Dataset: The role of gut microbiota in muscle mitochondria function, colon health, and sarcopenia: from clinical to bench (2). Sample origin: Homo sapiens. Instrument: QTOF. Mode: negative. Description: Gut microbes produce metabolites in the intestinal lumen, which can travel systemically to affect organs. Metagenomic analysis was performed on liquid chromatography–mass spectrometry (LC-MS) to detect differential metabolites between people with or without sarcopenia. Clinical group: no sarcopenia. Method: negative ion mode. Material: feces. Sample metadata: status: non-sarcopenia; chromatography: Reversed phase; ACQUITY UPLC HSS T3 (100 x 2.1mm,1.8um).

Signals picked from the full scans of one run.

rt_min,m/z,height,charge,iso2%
5.12,391.177,2.8e2,-,-
5.12,201.888,2.6e2,-,-
5.13,501.320,1.5e3,1,-
5.13,981.016,3.5e2,-,-
5.13,258.819,3.1e2,-,-
5.14,537.298,5.4e2,-,-
5.15,304.077,9.6e2,-,-
5.15,323.186,7.8e2,-,-
5.15,390.057,5.3e2,-,-
5.15,94.981,3.0e2,-,-
5.16,414.175,5.4e2,-,-
5.16,225.112,4.7e2,-,-
5.16,415.178,3.4e2,-,-
5.17,201.834,8.2e2,-,-
5.17,299.095,5.8e2,-,-
5.17,197.766,5.6e2,-,-
5.18,285.040,3.9e2,-,-
5.18,363.941,2.9e2,-,-
5.19,394.197,8.2e2,-,-
5.19,223.840,6.9e2,-,-
5.19,343.081,5.6e2,-,-
5.19,489.320,4.7e2,-,-
5.19,217.850,4.4e2,-,-
5.19,117.929,3.5e2,-,-
5.19,487.305,2.9e2,-,-
5.19,173.013,2.8e2,-,-
5.20,657.348,8.4e2,-,-
5.20,503.190,5.7e2,-,-
5.20,331.154,4.8e2,-,-
5.21,277.108,7.2e2,-,-
5.21,463.209,3.1e2,-,-
5.21,119.037,2.9e2,-,-
5.22,222.832,5.2e2,-,-
5.22,491.284,4.7e2,-,-
5.22,170.885,3.6e2,-,-
5.22,210.950,3.0e2,-,-
5.22,211.946,2.7e2,-,-
5.23,295.061,1.2e3,-,-
5.23,168.030,7.8e2,-,-
5.23,447.200,5.2e2,-,-
5.23,375.144,4.9e2,-,-
5.23,363.144,4.0e2,-,-
5.23,443.052,3.3e2,-,-
5.24,528.034,1.4e3,-,-
5.24,450.174,1.1e3,-,-
5.24,435.133,1.1e3,1,-
5.24,477.249,9.5e2,-,-
5.24,325.071,6.0e2,-,-
5.24,530.031,4.7e2,-,-
5.24,509.957,4.5e2,-,-
5.24,485.145,4.1e2,-,-
5.24,490.060,4.0e2,-,-
5.24,540.243,4.0e2,-,-
5.24,545.933,4.0e2,-,-
5.24,547.931,3.2e2,-,-
5.25,415.102,1.2e3,1,-
5.25,410.145,1.1e3,-,-
5.25,386.182,8.4e2,-,-
5.25,423.155,5.9e2,-,-
5.25,498.128,4.3e2,-,-
5.26,383.122,7.6e2,-,-
5.26,297.170,2.9e2,-,-
5.26,403.102,2.6e2,-,-
5.27,341.196,8.1e2,-,-
5.27,431.180,4.7e2,-,-
5.27,385.186,1.1e3,-,-
5.27,201.020,1.1e3,-,-
5.27,381.227,7.5e2,-,-
5.27,439.269,2.9e2,-,-
5.28,378.154,9.5e2,-,-
5.28,351.136,5.2e2,-,-
5.28,297.983,4.8e2,-,-
5.28,659.327,3.4e2,-,-
5.28,269.139,2.8e2,-,-
5.29,188.071,1.4e3,-,-
5.29,307.071,7.1e2,-,-
5.29,315.160,7.0e2,-,-
5.29,327.086,6.1e2,-,-
5.29,243.160,4.7e2,-,-
5.29,125.874,3.8e2,-,-
5.29,513.969,3.7e2,-,-
5.29,257.139,3.7e2,-,-
5.29,391.178,2.9e2,-,-
5.29,177.845,2.7e2,-,-
5.30,297.076,1.5e3,-,-
5.30,203.832,5.8e2,-,-
5.30,221.082,4.6e2,-,-
5.30,370.067,4.0e2,-,-
5.30,472.084,3.9e2,-,-
5.30,158.847,2.8e2,-,-
5.31,373.186,1.2e3,-,-
5.31,511.971,6.0e2,-,-
5.31,547.947,5.5e2,-,-
5.31,445.066,5.3e2,-,-
5.31,549.945,4.4e2,-,-
5.31,583.295,3.1e2,-,-
5.31,299.979,2.9e2,-,-
5.31,507.056,2.9e2,-,-
5.32,492.295,6.0e2,-,-
5.32,127.077,4.8e2,-,-
5.32,520.909,2.4e2,-,-
5.33,311.898,8.2e2,-,-
5.33,421.258,5.0e2,-,-
5.34,321.110,1.3e3,-,-
5.34,307.049,1.1e3,-,-
5.34,309.901,8.1e2,-,-
5.34,579.149,7.8e2,-,-
5.34,313.164,5.8e2,-,-
5.34,285.039,5.8e2,-,-
5.34,312.998,5.8e2,-,-
5.34,387.198,2.7e2,-,-
5.35,577.230,1.1e3,-,-
5.35,657.347,9.0e2,-,-
5.35,207.020,8.9e2,-,-
5.35,397.094,7.9e2,-,-
5.35,501.246,6.4e2,-,-
5.35,269.010,5.8e2,-,-
5.35,224.827,4.6e2,-,-
5.35,105.072,4.6e2,-,-
5.35,673.342,4.4e2,-,-
5.35,291.936,3.9e2,-,-
5.36,310.024,1.1e3,-,-
5.36,271.061,6.7e2,-,-
5.36,564.240,4.0e2,-,-
5.36,599.210,3.5e2,-,-
5.37,283.005,4.4e2,-,-
5.37,271.155,4.4e2,-,-
5.37,645.312,3.1e2,-,-
5.37,511.325,3.1e2,-,-
5.37,378.154,9.3e2,-,-
5.37,315.160,9.0e2,-,-
5.37,211.133,6.5e2,-,-
5.37,351.136,3.7e2,-,-
5.38,301.144,1.3e3,-,-
5.38,547.326,4.2e2,-,-
5.38,583.301,4.1e2,-,-
5.38,119.948,3.7e2,-,-
5.38,553.284,3.2e2,-,-
5.38,607.309,2.6e2,-,-
5.39,193.816,4.0e2,-,-
5.39,268.953,2.9e2,-,-
5.40,274.144,1.2e3,-,-
5.40,369.173,9.6e2,-,-
5.40,465.284,7.6e2,-,-
5.40,399.008,5.2e2,-,-
5.40,337.140,4.5e2,-,-
5.40,436.982,4.3e2,-,-
5.40,451.127,4.3e2,-,-
5.40,503.336,3.3e2,-,-
5.40,119.037,3.1e2,-,-
5.41,310.121,5.7e2,-,-
5.41,113.989,4.5e2,-,-
5.41,434.985,4.3e2,-,-
5.41,605.296,3.4e2,-,-
5.41,355.175,3.1e2,-,-
5.42,493.295,2.6e2,-,-
5.42,267.029,3.5e2,-,-
5.42,385.221,3.3e2,-,-
5.43,443.256,4.5e2,-,-
5.43,211.946,3.2e2,-,-
5.43,127.871,3.0e2,-,-
5.43,173.013,2.6e2,-,-
5.44,243.899,5.8e2,-,-
5.44,347.185,5.3e2,-,-
5.44,395.206,3.1e2,-,-
5.44,359.149,2.9e2,-,-
5.44,110.984,2.9e2,-,-
5.44,210.950,2.7e2,-,-
5.45,321.171,5.1e2,-,-
5.45,410.145,3.7e2,-,-
5.46,347.149,1.1e3,-,-
5.46,192.958,8.8e2,-,-
5.46,125.874,3.8e2,-,-
5.46,158.847,3.5e2,-,-
5.46,170.885,2.8e2,-,-
5.47,515.267,9.1e2,-,-
5.47,296.113,6.0e2,-,-
5.47,430.226,5.2e2,-,-
5.47,225.112,5.5e2,-,-
5.48,379.212,1.3e3,-,-
5.48,317.067,4.5e2,-,-
5.48,593.332,2.7e2,-,-
5.48,364.937,2.6e2,-,-
5.50,445.953,4.2e2,-,-
5.50,348.109,3.7e2,-,-
5.50,519.149,3.2e2,-,-
5.51,436.087,9.2e2,-,-
5.51,307.075,7.6e2,-,-
5.51,345.227,7.4e2,-,-
5.51,279.068,7.3e2,-,-
5.51,100.991,7.1e2,-,-
5.51,495.107,6.8e2,-,-
5.51,599.986,6.7e2,-,-
5.51,497.104,5.4e2,-,-
5.51,597.989,5.0e2,-,-
5.51,557.095,4.7e2,-,-
5.51,535.930,4.3e2,-,-
5.51,533.933,4.1e2,-,-
5.51,497.956,4.0e2,-,-
5.52,499.916,2.8e2,-,-
5.52,215.129,2.7e2,-,-
5.52,174.997,1.4e3,-,-
5.52,271.155,5.3e2,-,-
5.52,315.180,3.2e2,-,-
5.52,981.015,3.0e2,-,-
5.52,253.827,2.5e2,-,-
5.53,217.850,3.9e2,-,-
5.53,173.012,3.5e2,-,-
5.54,405.263,1.2e3,1,-
5.54,441.241,4.3e2,-,-
5.55,475.233,3.8e2,-,-
5.55,583.278,3.2e2,-,-
5.55,363.941,3.0e2,-,-
5.56,299.055,1.1e3,-,-
5.56,210.949,4.5e2,-,-
5.56,193.816,4.4e2,-,-
5.56,329.065,4.3e2,-,-
5.56,119.947,3.5e2,-,-
5.56,258.819,3.4e2,-,-
5.57,611.343,6.4e2,-,-
5.57,220.846,5.0e2,-,-
5.57,256.822,4.9e2,-,-
5.57,486.222,4.3e2,-,-
5.57,531.295,4.2e2,-,-
5.57,119.037,2.7e2,-,-
5.57,389.172,7.7e2,-,-
5.57,353.233,5.0e2,-,-
5.57,194.956,4.3e2,-,-
5.57,417.320,2.5e2,-,-
5.58,259.816,1.4e3,-,-
5.58,279.159,1.1e3,-,-
5.58,383.206,3.7e2,-,-
5.58,641.316,3.6e2,-,-
5.58,391.178,3.6e2,-,-
5.59,211.946,3.4e2,-,-
5.60,170.885,3.9e2,-,-
5.60,657.347,3.8e2,-,-
5.60,411.238,2.9e2,-,-
5.61,197.119,4.4e2,-,-
5.61,166.866,3.9e2,-,-
5.62,241.144,5.3e2,-,-
5.62,222.831,4.7e2,-,-
5.62,371.186,3.5e2,-,-
5.62,315.181,3.5e2,-,-
5.62,177.845,3.3e2,-,-
5.62,445.189,3.3e2,-,-
5.63,170.997,1.4e3,-,-
5.63,376.140,1.0e3,-,-
5.63,313.144,5.9e2,-,-
5.64,408.223,9.1e2,1,-
5.64,367.210,8.2e2,-,-
5.64,331.154,7.8e2,-,-
5.64,485.196,7.2e2,-,-
5.64,402.079,6.7e2,-,-
5.64,470.090,6.4e2,-,-
5.64,279.078,5.7e2,-,-
5.64,172.994,5.3e2,-,-
5.64,448.928,4.4e2,-,-
5.64,407.938,4.3e2,-,-
5.64,450.924,4.2e2,-,-
5.64,404.943,3.7e2,-,-
5.64,443.196,3.3e2,-,-
5.65,242.095,6.6e2,-,-
5.65,430.225,6.6e2,-,-
5.65,407.138,6.3e2,-,-
5.65,119.050,5.5e2,-,-
5.65,465.284,4.5e2,-,-
5.65,303.124,4.1e2,-,-
5.65,135.045,4.1e2,-,-
5.65,103.977,3.8e2,-,-
5.66,403.943,1.4e3,3,-
5.66,295.060,9.5e2,-,-
5.66,499.085,8.4e2,-,-
5.66,257.082,7.1e2,-,-
5.66,351.082,4.7e2,-,-
5.66,616.047,4.6e2,-,-
5.66,327.217,4.5e2,-,-
5.66,483.059,4.2e2,-,-
5.66,472.090,4.1e2,-,-
5.66,547.930,3.5e2,-,-
5.66,473.107,3.4e2,-,-
5.66,367.967,3.3e2,-,-
5.66,110.984,3.0e2,-,-
5.66,466.265,8.5e2,1,-
5.66,225.112,4.4e2,-,-
5.66,166.866,2.8e2,-,-
5.67,439.246,5.8e2,-,-
5.67,509.956,5.3e2,-,-
5.67,475.232,4.1e2,-,-
5.67,453.250,3.4e2,-,-
5.67,520.908,2.8e2,-,-
5.68,173.013,3.5e2,-,-
5.68,410.192,3.5e2,-,-
5.69,127.113,9.3e2,-,-
5.69,403.102,5.5e2,-,-
5.70,434.143,7.0e2,-,-
5.70,441.243,3.1e2,-,-
5.70,194.956,2.4e2,-,-
5.71,391.247,9.5e2,-,-
5.71,427.228,3.7e2,-,-
5.71,413.254,3.6e2,-,-
5.71,256.821,3.4e2,-,-
5.71,641.316,3.3e2,-,-
5.71,125.874,3.3e2,-,-
5.71,397.213,3.1e2,-,-
5.71,395.200,2.9e2,-,-
5.71,170.886,3.5e2,-,-
5.71,177.845,3.1e2,-,-
5.72,407.279,8.6e2,-,-
5.72,269.175,8.0e2,-,-
5.72,443.256,3.7e2,-,-
5.72,255.159,3.2e2,-,-
5.72,674.336,3.1e2,-,-
5.73,218.079,4.7e2,-,-
5.73,514.892,3.9e2,-,-
5.74,335.055,1.2e3,-,-
5.74,337.071,7.4e2,-,-
5.74,611.342,7.2e2,-,-
5.74,501.100,3.7e2,-,-
5.74,103.977,3.4e2,-,-
5.75,313.110,5.7e2,-,-
5.75,366.937,5.5e2,-,-
5.75,203.093,4.3e2,-,-
5.75,549.946,4.1e2,-,-
5.75,511.325,4.0e2,-,-
5.75,116.050,3.7e2,-,-
5.75,547.947,3.7e2,-,-
5.75,363.941,3.3e2,-,-
5.75,158.847,2.9e2,-,-
5.76,364.940,9.8e2,-,-
5.76,201.802,8.7e2,-,-
5.76,359.076,6.4e2,-,-
5.76,160.110,4.2e2,-,-
5.76,351.993,6.5e2,-,-
5.76,319.165,3.2e2,-,-
5.77,283.118,1.4e3,1,-
5.77,129.092,1.1e3,-,-
5.77,387.970,3.9e2,-,-
5.77,369.227,3.3e2,-,-
5.77,467.300,3.3e2,-,-
5.77,389.967,3.0e2,-,-
5.78,451.232,9.4e2,-,-
5.78,183.139,6.0e2,-,-
5.78,249.111,5.8e2,-,-
5.78,353.990,5.0e2,-,-
5.78,179.841,3.7e2,-,-
5.79,299.186,5.8e2,-,-
5.79,489.320,5.0e2,-,-
5.79,170.886,3.1e2,-,-
5.79,409.090,2.8e2,-,-
5.79,253.826,2.6e2,-,-
5.80,211.946,3.2e2,-,-
5.81,217.850,3.5e2,-,-
5.81,285.039,3.1e2,-,-
5.81,461.912,9.3e2,-,-
5.81,463.909,8.2e2,-,-
5.81,434.144,8.1e2,-,-
5.81,286.048,7.6e2,-,-
5.82,635.306,4.1e2,-,-
5.84,421.977,1.5e3,1,51
5.84,461.947,6.6e2,-,-
5.85,443.256,1.1e3,-,-
5.85,470.275,5.2e2,-,-
5.85,342.098,5.0e2,-,-
5.85,395.081,4.4e2,-,-
5.86,253.123,5.0e2,-,-
5.86,513.341,4.9e2,-,-
5.86,263.129,4.9e2,-,-
5.86,445.253,4.0e2,-,-
5.86,519.330,3.8e2,-,-
5.86,319.094,3.2e2,-,-
5.86,329.232,6.8e2,-,-
5.87,195.933,8.6e2,-,-
5.88,284.032,3.1e2,-,-
5.89,246.004,9.7e2,-,-
5.89,362.051,4.4e2,-,-
5.89,467.298,3.0e2,-,-
5.90,393.194,1.2e3,-,-
5.90,401.087,4.8e2,-,-
5.90,170.886,4.4e2,-,-
5.90,257.176,3.7e2,-,-
5.91,220.846,3.8e2,-,-
5.91,166.865,3.2e2,-,-
5.91,216.881,2.9e2,-,-
5.91,253.827,2.9e2,-,-
5.91,441.284,2.6e2,-,-
5.91,243.161,3.4e2,-,-
5.91,465.284,3.2e2,-,-
5.92,329.066,1.3e3,-,-
5.92,146.966,1.2e3,-,-
5.92,311.998,4.4e2,-,-
5.92,453.248,4.0e2,-,-
5.92,183.139,3.6e2,-,-
5.92,245.895,3.5e2,-,-
5.92,493.292,3.3e2,-,-
5.92,179.841,2.9e2,-,-
5.93,609.327,7.4e2,-,-
5.93,583.292,5.6e2,-,-
5.93,224.826,4.0e2,-,-
5.94,393.893,4.7e2,-,-
